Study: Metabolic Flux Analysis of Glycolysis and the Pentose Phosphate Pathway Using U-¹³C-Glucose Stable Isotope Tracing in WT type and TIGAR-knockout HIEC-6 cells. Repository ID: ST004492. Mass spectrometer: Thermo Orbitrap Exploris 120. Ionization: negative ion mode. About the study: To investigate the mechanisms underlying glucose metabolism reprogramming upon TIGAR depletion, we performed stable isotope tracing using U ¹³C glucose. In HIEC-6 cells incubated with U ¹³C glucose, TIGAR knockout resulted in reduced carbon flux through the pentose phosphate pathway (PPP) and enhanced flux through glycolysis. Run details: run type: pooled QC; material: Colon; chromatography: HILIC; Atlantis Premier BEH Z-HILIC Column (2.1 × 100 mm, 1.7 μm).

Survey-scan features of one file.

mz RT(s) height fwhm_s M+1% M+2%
120.0205 65 5.1e4 9 - -
92.0254 65 4.4e4 7 - -
118.0509 65 3.3e4 3 - -
122.0346 65 3.0e4 7 - -
135.0452 65 2.3e5 5 9 -
145.0870 65 2.0e5 5 7 -
89.0244 65 1.0e5 3 - -
83.0251 65 6.4e4 4 - -
116.0718 65 4.7e4 18 7 -
91.0553 65 3.5e4 5 - -
96.0091 65 3.4e4 4 - -
141.9238 66 1.3e5 8 - -
83.0502 66 4.6e4 4 - -
126.0309 66 3.3e4 22 - -
117.0207 66 1.2e5 3 - -
137.8918 66 1.1e5 38 - -
98.0248 66 5.0e4 3 - -
80.0016 67 1.7e5 11 - -
121.0156 67 1.6e5 4 - -
118.0159 67 1.3e5 18 - -
109.0156 67 9.6e4 3 - -
144.0316 67 8.9e4 5 - -
79.0176 67 5.1e4 10 5 -
85.0295 67 4.5e4 10 - -
82.9460 67 2.0e4 2 - -
103.0176 67 2.3e4 13 - -
134.9013 67 1.9e4 19 - -
134.8652 68 2.2e4 41 - -
96.0203 68 1.9e5 8 - -
119.0170 68 9.7e4 10 - -
115.0403 69 1.4e5 3 - -
114.9495 69 8.5e4 4 - -
112.0154 69 7.2e4 4 - -
94.9806 69 6.9e4 8 - -
150.0561 69 2.2e4 6 - -
112.0517 69 1.9e5 4 - -
145.0268 69 1.2e5 34 - -
89.0244 69 1.0e5 4 - -
115.0401 70 1.6e5 3 6 -
98.9490 70 7.3e4 7 - -
108.0316 70 5.6e4 8 - -
88.0404 70 4.7e4 3 - -
143.0714 70 1.3e5 9 - -
123.9020 70 4.9e4 11 - -
85.0043 71 2.3e5 8 - -
99.9258 71 1.5e5 5 - -
98.0248 71 5.3e4 3 - -
96.0203 71 1.7e5 2 - -
121.0156 71 1.5e5 7 - -
109.0156 71 9.1e4 8 - -
118.9327 71 5.9e4 11 - -
84.9906 72 1.5e5 2 - -
119.9470 72 7.1e4 10 - -
128.0717 72 4.6e4 5 9 -
74.0247 72 3.7e4 4 - -
103.0176 72 2.4e4 13 - -
112.0517 72 1.9e5 2 - -
99.9258 72 1.4e5 3 - -
89.0244 72 1.1e5 2 - -
131.0714 72 9.7e4 9 - -
83.0251 72 7.8e4 4 - -
144.0316 72 9.2e4 12 - -
115.0401 72 8.1e4 2 - -
108.0316 72 6.1e4 4 - -
111.0200 72 4.9e4 11 - -
126.9050 72 4.1e4 2 - -
126.0309 72 3.3e4 13 - -
121.9440 72 2.7e4 27 - -
112.9857 73 1.2e5 3 - -
82.9537 73 2.8e4 3 - -
75.0087 73 2.3e4 59 - -
114.9493 73 9.2e4 5 - -
94.9806 73 6.6e4 2 - -
123.9020 73 5.9e4 5 - -
80.9168 73 4.9e4 4 - -
122.0346 73 3.4e4 13 - -
135.0121 74 9.2e4 4 - -
128.0353 74 7.7e4 10 - -
92.0128 74 6.4e4 6 - -
85.0295 74 4.3e4 4 - -
79.9573 74 2.2e4 4 - -
89.0244 74 9.7e4 4 - -
98.9490 74 6.9e4 3 - -
98.0248 74 5.3e4 5 - -
92.0254 74 4.1e4 6 - -
96.0203 75 1.7e5 5 - -
84.9906 75 1.4e5 2 - -
141.9238 75 1.3e5 3 - -
118.0159 75 1.2e5 4 - -
119.0170 75 1.0e5 8 - -
112.0153 75 8.2e4 3 - -
120.0205 75 4.9e4 17 - -
80.9168 75 4.1e4 2 - -
120.0337 75 3.0e4 8 - -
132.9002 76 1.1e5 23 - -
89.0244 76 1.0e5 1 - -
135.8948 76 2.3e5 3 - -
109.0156 76 8.7e4 3 - -
129.0557 77 6.7e4 10 - -
83.0251 77 6.7e4 4 - -
